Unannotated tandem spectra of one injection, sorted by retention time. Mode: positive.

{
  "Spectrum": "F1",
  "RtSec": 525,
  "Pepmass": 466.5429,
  "mz_values": [187.1286, 290.2634, 175.0175, 460.5293, 464.0134, 464.5339, 157.1698, 294.3101, 459.4576, 295.3423, 266.3022, 409.9406, 231.1962, 323.2494, 455.4893, 311.3878, 410.3397, 450.4854, 272.2932, 285.2217, 328.3770, 429.9658, 107.1388, 159.1928, 464.4509, 437.5031, 189.1638, 438.4780],
  "intensity_values": [100, 79, 73, 73, 71, 71, 70, 68, 68, 63, 62, 62, 61, 59, 59, 57, 56, 56, 54, 54, 54, 54, 53, 53, 53, 52, 49, 49]
}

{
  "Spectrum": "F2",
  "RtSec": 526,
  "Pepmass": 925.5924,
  "mz_values": [922.4766, 923.0096, 922.0045, 923.4781, 924.0186, 449.4872, 451.5112, 879.9767, 923.1046, 590.6105, 894.9865, 465.4794, 497.5048, 880.9843, 497.5418, 499.5527, 894.0040, 345.3770, 267.2741, 875.9951, 467.4761, 136.9348, 145.1713, 166.2136, 174.1153, 649.6335, 757.8412, 341.1797],
  "intensity_values": [100, 82, 57, 45, 40, 36, 35, 32, 28, 27, 27, 26, 25, 24, 23, 23, 22, 22, 21, 21, 21, 20, 19, 19, 19, 19, 19, 19]
}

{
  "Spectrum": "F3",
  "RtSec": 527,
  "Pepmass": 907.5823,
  "mz_values": [319.3834, 481.5320, 449.4911, 173.1056, 450.4950, 482.5391, 906.0026, 320.3888, 633.6178, 483.5321, 865.9819, 904.9678, 904.0233, 475.5084, 866.9916, 905.0344, 203.2540, 484.5079, 465.5007, 589.5727, 482.3369, 453.4905, 613.9871, 257.2186, 635.4767, 836.9850, 398.4770, 863.9727],
  "intensity_values": [100, 89, 58, 39, 34, 29, 20, 19, 15, 14, 13, 13, 11, 11, 11, 11, 10, 10, 10, 9, 8, 8, 8, 7, 7, 7, 7, 7]
}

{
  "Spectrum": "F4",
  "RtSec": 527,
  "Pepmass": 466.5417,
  "mz_values": [294.2935, 408.2480, 152.9083, 253.0056, 271.7833, 308.3066, 121.1633, 154.1268, 283.3143, 289.7809, 451.0078, 404.4157, 303.2832, 446.5208, 105.1203, 285.2846, 351.3654, 459.5348, 237.7399, 239.2186, 272.7885, 395.2761, 107.1396, 227.0610, 303.3248, 363.8976, 375.9196, 419.4698],
  "intensity_values": [100, 58, 48, 48, 47, 47, 45, 45, 45, 45, 45, 45, 44, 43, 42, 42, 42, 42, 41, 41, 41, 41, 40, 40, 40, 40, 40, 40]
}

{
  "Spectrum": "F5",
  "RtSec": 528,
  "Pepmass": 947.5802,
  "mz_values": [671.6496, 672.6429, 945.9916, 916.9822, 227.0651, 905.9874, 918.0097, 481.5192, 507.5141, 910.0740, 936.0186, 944.0565, 425.4679, 900.0117, 447.4462, 623.6328, 630.1426, 912.0138, 930.0268, 945.0386, 451.5402, 136.1247, 864.0348, 875.9898, 907.0164, 213.1837, 482.5594, 722.4954],
  "intensity_values": [100, 38, 29, 29, 22, 20, 19, 18, 18, 17, 17, 17, 16, 15, 15, 15, 15, 15, 15, 15, 14, 14, 14, 14, 14, 14, 14, 14]
}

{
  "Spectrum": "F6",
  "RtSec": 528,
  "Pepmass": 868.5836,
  "mz_values": [866.9794, 427.4960, 379.4538, 411.4946, 574.5978, 444.5074, 443.4953, 534.5840, 850.9902, 851.9750, 865.9568, 425.4844, 630.7056, 349.3491, 428.4995, 441.4827, 407.4568, 445.5154, 839.8999, 339.3933, 579.6198, 562.5959, 832.9568, 410.4681, 595.6110, 576.6199, 393.4742, 410.4991],
  "intensity_values": [100, 77, 63, 61, 56, 50, 44, 43, 41, 39, 39, 37, 35, 33, 33, 33, 32, 31, 30, 30, 29, 29, 28, 28, 27, 27, 26, 26]
}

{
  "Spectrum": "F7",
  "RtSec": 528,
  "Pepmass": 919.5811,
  "mz_values": [643.6429, 597.5806, 894.0135, 607.6187, 493.5406, 901.0046, 860.9562, 573.5700, 645.6354, 449.4827, 917.9919, 465.4961, 608.6370, 337.3819, 750.6863, 899.9935, 639.6549, 439.4853, 874.9968, 701.1183, 826.1028, 902.0078, 295.1699, 621.6230, 916.0425, 133.1679, 375.0701, 379.4314],
  "intensity_values": [100, 71, 65, 60, 57, 56, 56, 54, 50, 45, 45, 42, 41, 40, 40, 40, 39, 38, 38, 37, 37, 36, 35, 35, 35, 34, 34, 34]
}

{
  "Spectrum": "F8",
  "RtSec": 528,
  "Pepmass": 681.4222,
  "mz_values": [603.6853, 195.2150, 368.3539, 375.3983, 427.5181, 185.1269, 93.1208, 603.2507, 379.4126, 527.5786, 528.0630, 604.6717, 194.2038, 224.1961, 238.2525, 473.5236, 185.1920, 222.2361, 248.2872, 251.2951, 391.4183, 576.6248, 674.7152, 630.7424, 300.3363, 555.6939, 621.1647, 509.5594],
  "intensity_values": [100, 48, 44, 42, 42, 40, 40, 40, 39, 39, 38, 38, 37, 37, 37, 37, 37, 37, 37, 37, 37, 34, 34, 34, 33, 32, 32, 31]
}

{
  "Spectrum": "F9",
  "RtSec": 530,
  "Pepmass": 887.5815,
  "mz_values": [459.3901, 428.4027, 441.3734, 460.3887, 427.3872, 409.3778, 153.0916, 869.7670, 885.7897, 429.4030, 273.2944, 357.3255, 259.3056, 430.4073, 257.2904, 681.5805, 461.3898, 191.2311, 189.2151, 410.3816, 258.2877, 884.8015, 121.1286, 109.1275, 335.1611, 443.3918, 871.7828, 442.3650],
  "intensity_values": [100, 53, 39, 35, 34, 29, 26, 23, 23, 22, 22, 20, 19, 19, 19, 19, 18, 17, 17, 16, 16, 15, 15, 14, 14, 14, 14, 13]
}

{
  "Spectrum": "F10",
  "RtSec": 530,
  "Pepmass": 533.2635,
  "mz_values": [515.3739, 500.3478, 486.3277, 503.9062, 487.3705, 471.3818, 516.3815, 501.3523, 492.4073, 239.2173, 504.4442, 526.4281, 386.7902, 445.3371, 473.3450, 309.3313, 393.9872, 406.8923, 485.3191, 498.8892, 517.3605, 263.0933, 429.8155, 514.4223, 206.1592, 259.1692, 473.2759, 504.9227],
  "intensity_values": [100, 29, 27, 26, 24, 22, 22, 21, 18, 18, 18, 17, 16, 16, 16, 16, 16, 16, 16, 16, 16, 15, 15, 15, 15, 15, 15, 15]
}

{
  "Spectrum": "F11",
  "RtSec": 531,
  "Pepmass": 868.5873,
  "mz_values": [427.2894, 428.2885, 257.2255, 865.5291, 850.5563, 866.5416, 550.3127, 443.2822, 534.3246, 574.3121, 258.2320, 203.1789, 592.3273, 259.2452, 551.3204, 426.2610, 562.3162, 425.2702, 535.3201, 131.0847, 175.1458, 822.5736, 275.2390, 832.5561, 442.2649, 410.2766, 189.1609, 444.2800],
  "intensity_values": [100, 58, 56, 40, 34, 34, 33, 30, 26, 25, 25, 23, 21, 20, 20, 18, 18, 17, 17, 16, 16, 16, 16, 16, 16, 16, 16, 15]
}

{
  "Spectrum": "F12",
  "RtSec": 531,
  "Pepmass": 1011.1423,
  "mz_values": [681.4140, 682.4167, 681.9161, 683.4155, 603.3833, 682.9230, 582.3993, 678.4255, 678.9070, 527.3099, 589.3578, 641.4252, 681.5655, 684.4268, 315.2087, 581.4036, 681.6090, 678.3895, 680.9034],
  "intensity_values": [100, 50, 35, 14, 4, 4, 3, 3, 3, 3, 3, 3, 3, 3, 2, 2, 2, 2, 2]
}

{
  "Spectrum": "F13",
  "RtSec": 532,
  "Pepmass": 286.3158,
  "mz_values": [284.2957, 117.0700, 156.0974, 123.0801, 261.1305, 268.3094, 173.0398, 220.9321, 284.7699, 213.2548],
  "intensity_values": [100, 27, 26, 23, 22, 21, 20, 19, 18, 16]
}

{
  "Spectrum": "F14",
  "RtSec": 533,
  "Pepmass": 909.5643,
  "mz_values": [865.7718, 481.4114, 437.3726, 881.7723, 866.7747, 907.7903, 449.3773, 319.3044, 482.4188, 836.7720, 867.7911, 835.7496, 451.3911, 452.3672, 839.7706, 173.0667, 633.4520, 397.3764, 177.0654, 257.2974, 905.8249, 837.7558, 438.3821, 465.4013, 848.7501, 450.3889, 547.4408, 320.3114],
  "intensity_values": [100, 39, 35, 34, 31, 31, 30, 28, 26, 21, 20, 18, 18, 15, 13, 13, 13, 12, 11, 11, 11, 11, 11, 10, 10, 10, 10, 10]
}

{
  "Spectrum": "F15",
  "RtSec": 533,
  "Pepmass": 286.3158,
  "mz_values": [263.1902, 244.2120, 163.1829, 187.8833, 220.9881, 236.9016, 248.2286, 240.8085, 155.1055],
  "intensity_values": [100, 91, 87, 83, 83, 83, 81, 79, 68]
}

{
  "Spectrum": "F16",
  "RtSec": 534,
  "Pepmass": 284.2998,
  "mz_values": [275.3291, 221.2815, 244.0457, 201.8004, 115.1308, 200.9219, 233.2640, 111.1332, 137.1649, 143.1794, 177.2015, 219.2281, 265.3074, 282.3531, 242.2514, 215.1560, 223.0499, 152.9967, 282.2159, 158.1739, 139.0716],
  "intensity_values": [100, 85, 85, 82, 79, 77, 74, 72, 72, 72, 72, 71, 71, 71, 69, 67, 66, 62, 62, 61, 59]
}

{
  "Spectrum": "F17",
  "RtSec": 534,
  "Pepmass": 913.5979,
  "mz_values": [621.6539, 911.0062, 622.6509, 623.6551, 552.5833, 912.0217, 910.0123, 896.0085, 551.5797, 483.5023, 449.4908, 866.9916, 867.9983, 319.3856, 594.6337, 275.1999, 835.9731, 597.6788, 898.0367, 878.0024, 270.2590, 873.9565, 483.5327, 897.0286, 179.2305, 639.6710, 876.0327, 321.2581],
  "intensity_values": [100, 45, 38, 22, 21, 19, 18, 14, 13, 12, 12, 11, 10, 9, 9, 8, 8, 8, 8, 8, 8, 7, 7, 7, 7, 7, 7, 7]
}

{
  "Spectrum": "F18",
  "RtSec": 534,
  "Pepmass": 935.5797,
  "mz_values": [891.9966, 890.9927, 892.9902, 932.0442, 933.9979, 933.0296, 617.6038, 931.9969, 895.0020, 915.0297, 473.5019, 893.9975, 896.9839, 932.9916, 885.0041, 891.1501, 493.4435, 794.8036, 887.9774, 263.2976, 322.3858, 934.0538, 428.4983, 465.4942, 474.5334, 660.6443, 187.2375, 454.5346],
  "intensity_values": [100, 87, 67, 58, 51, 50, 43, 42, 38, 37, 33, 33, 32, 31, 29, 29, 29, 28, 27, 27, 27, 27, 26, 26, 26, 25, 24, 24]
}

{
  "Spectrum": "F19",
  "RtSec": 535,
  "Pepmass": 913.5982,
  "mz_values": [621.6532, 622.6542, 910.0262, 912.0305, 911.0255, 551.5752, 623.6575, 896.0165, 275.1894, 597.6384, 867.9549, 898.0247, 893.9937, 276.1967, 119.1433, 639.6784, 898.9848, 868.9819, 897.0306, 321.2570, 455.5175, 877.9881, 598.6359, 552.5763, 481.5329, 878.9454, 901.0178, 224.1517],
  "intensity_values": [100, 73, 60, 51, 36, 33, 27, 26, 23, 20, 19, 19, 17, 16, 14, 14, 14, 13, 13, 12, 12, 12, 11, 11, 10, 10, 10, 10]
}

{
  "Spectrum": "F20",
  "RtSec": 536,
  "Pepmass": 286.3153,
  "mz_values": [243.7444, 154.1614, 142.1619, 173.9388, 144.1723, 279.8835, 275.3196],
  "intensity_values": [100, 95, 91, 81, 76, 72, 67]
}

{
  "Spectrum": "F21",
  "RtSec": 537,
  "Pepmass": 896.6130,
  "mz_values": [620.6646, 893.9964, 574.6036, 895.0165, 532.5662, 893.0092, 622.6683, 575.6071, 621.6636, 449.4863, 450.4938, 576.6193, 533.5744, 851.0046, 344.2890, 881.9976, 553.5806, 865.9783, 277.2151, 879.9924, 882.9991, 147.1907, 602.6396, 603.6443, 851.9896, 466.7677, 471.5026, 563.5789],
  "intensity_values": [100, 68, 66, 54, 49, 36, 27, 25, 25, 23, 22, 22, 21, 21, 20, 19, 18, 17, 17, 17, 17, 16, 16, 16, 16, 16, 16, 16]
}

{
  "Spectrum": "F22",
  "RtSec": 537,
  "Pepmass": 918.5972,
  "mz_values": [596.6056, 916.0237, 642.6619, 915.0448, 917.0255, 879.9561, 872.9815, 173.9832, 877.9560, 645.6838, 882.0158, 865.9727, 533.4886, 233.1971, 869.9958, 199.2492, 549.6799, 878.9550, 431.4882, 474.5011, 232.2527, 298.3283, 466.4887, 394.4647, 159.0615, 479.4812, 248.9872, 428.5085],
  "intensity_values": [100, 96, 80, 75, 69, 61, 57, 56, 54, 53, 53, 52, 51, 49, 49, 48, 48, 48, 47, 47, 45, 45, 44, 44, 42, 42, 41, 40]
}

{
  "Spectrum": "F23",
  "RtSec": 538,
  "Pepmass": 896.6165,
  "mz_values": [894.0027, 620.6620, 895.0021, 621.6687, 578.6278, 574.6013, 355.4353, 558.5961, 576.6184, 893.0090, 344.2880, 622.6622, 832.9657, 473.5098, 532.5699, 227.0664, 328.2803, 450.4967, 879.9401, 575.6067, 808.9556, 881.0062, 851.9821, 173.1077, 477.4165, 608.8661, 533.5694, 602.6505],
  "intensity_values": [100, 89, 67, 34, 31, 28, 27, 22, 21, 19, 18, 17, 17, 16, 16, 15, 15, 14, 14, 13, 13, 13, 12, 11, 11, 11, 11, 11]
}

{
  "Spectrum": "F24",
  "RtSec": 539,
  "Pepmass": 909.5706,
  "mz_values": [865.9784, 907.0179, 481.5308, 908.0074, 450.5013, 905.9875, 482.5342, 866.9977, 847.9490, 319.3844, 465.5211, 578.6669, 870.9698, 894.0201, 905.0312, 194.2281, 437.4834, 452.1192, 563.1512, 468.5024, 315.2126, 415.4298, 538.6002, 169.1513, 431.1775, 790.8283, 283.3202, 522.6161],
  "intensity_values": [100, 92, 90, 77, 73, 71, 56, 49, 44, 43, 43, 43, 41, 41, 34, 34, 33, 33, 33, 32, 32, 31, 31, 30, 30, 30, 29, 29]
}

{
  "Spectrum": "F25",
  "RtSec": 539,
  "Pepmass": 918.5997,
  "mz_values": [875.9500, 553.5645, 878.9591, 879.9501, 499.5498, 829.0222, 916.0428, 916.9916, 230.1909, 872.9785, 153.1385, 335.2649, 379.3461, 497.5304, 852.9918, 227.0604, 365.2764, 470.5514, 882.9985, 272.3145, 776.9056, 301.2162, 449.4872, 867.5010, 915.0319, 917.0496, 493.5401, 275.1932],
  "intensity_values": [100, 96, 91, 91, 90, 82, 81, 80, 74, 74, 69, 68, 65, 65, 65, 64, 64, 64, 64, 63, 62, 60, 60, 60, 60, 60, 59, 58]
}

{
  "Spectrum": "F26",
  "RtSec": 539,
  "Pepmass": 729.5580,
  "mz_values": [727.8174, 710.6828, 229.2736, 689.7158, 705.6895, 717.8411, 300.3634, 551.4027, 572.5773, 597.3772, 660.7326, 473.5445, 659.6840, 148.1647, 111.1309, 197.2336, 201.1982, 301.3544, 477.4383, 227.0694, 305.3278, 404.8270, 448.9206, 591.6883, 670.6765, 434.4659, 362.0912, 215.2462],
  "intensity_values": [100, 42, 41, 33, 32, 32, 30, 30, 30, 30, 30, 29, 29, 29, 28, 28, 27, 27, 27, 26, 26, 26, 25, 25, 25, 24, 24, 23]
}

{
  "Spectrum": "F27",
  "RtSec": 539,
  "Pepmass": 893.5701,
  "mz_values": [620.6694, 892.0127, 891.0048, 621.6702, 532.5693, 889.9715, 451.5031, 153.1320, 450.4868, 792.8337, 465.4973, 429.5117, 574.6005, 189.1900, 439.4908, 620.7203, 611.6397, 483.5037, 575.6002, 707.0227, 603.6409, 850.9934, 187.2427, 851.9572, 533.5642, 299.2673, 615.6341, 861.9982],
  "intensity_values": [100, 75, 48, 45, 43, 33, 27, 26, 26, 24, 24, 24, 23, 23, 23, 23, 23, 22, 22, 22, 21, 21, 20, 19, 18, 17, 17, 17]
}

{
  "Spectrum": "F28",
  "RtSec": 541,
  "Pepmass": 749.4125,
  "mz_values": [681.4136, 682.4131, 709.3828, 710.3800, 603.3800, 683.4216, 711.3726, 747.5309, 109.1026, 527.3150, 745.5242, 681.5178, 747.4470, 662.3660, 445.7774, 577.7872, 415.1432, 475.2910, 439.3088, 509.2971, 324.1615, 701.3447, 474.2329, 712.3781, 447.0979, 619.4092, 213.1592, 387.2190],
  "intensity_values": [100, 35, 26, 23, 16, 14, 11, 11, 11, 10, 9, 9, 8, 8, 7, 7, 7, 7, 7, 7, 6, 6, 6, 6, 6, 6, 6, 6]
}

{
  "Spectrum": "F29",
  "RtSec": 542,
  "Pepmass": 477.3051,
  "mz_values": [459.2849, 127.0506, 325.1479, 475.2737, 298.2043, 205.1150, 309.7414, 451.2822, 181.8677, 111.1179, 455.9025, 383.2151, 429.2760, 459.2061, 475.3292, 191.1160, 153.1178, 289.0849, 159.1130, 400.1991, 459.3673, 467.2204, 272.7119, 319.0931, 408.3505, 446.1179],
  "intensity_values": [100, 78, 76, 68, 66, 61, 61, 61, 59, 57, 57, 56, 54, 54, 53, 52, 51, 51, 49, 49, 49, 48, 44, 44, 44, 44]
}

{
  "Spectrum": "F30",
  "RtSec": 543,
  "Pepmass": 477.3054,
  "mz_values": [475.4061, 446.8757, 456.4103, 250.2111, 308.2047, 382.8052, 434.3373, 446.3541, 333.2057, 475.4408, 263.2513, 443.3439, 454.3734, 474.4660, 387.3028, 451.3851, 463.3681, 350.3265, 352.0872, 353.3063, 430.9135, 391.3402, 449.4039, 456.8910, 460.4719, 464.3584, 274.2870, 352.7935],
  "intensity_values": [100, 77, 76, 72, 71, 70, 67, 67, 66, 65, 61, 59, 59, 59, 58, 58, 58, 56, 56, 56, 56, 54, 54, 54, 54, 54, 53, 53]
}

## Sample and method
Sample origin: Cyanobacteria
Mass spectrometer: maXis
Preparation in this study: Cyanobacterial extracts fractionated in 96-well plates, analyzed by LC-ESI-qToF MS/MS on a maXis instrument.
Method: LC-ESI-qToF MS/MS, maXis
Study: Cyanobacteria
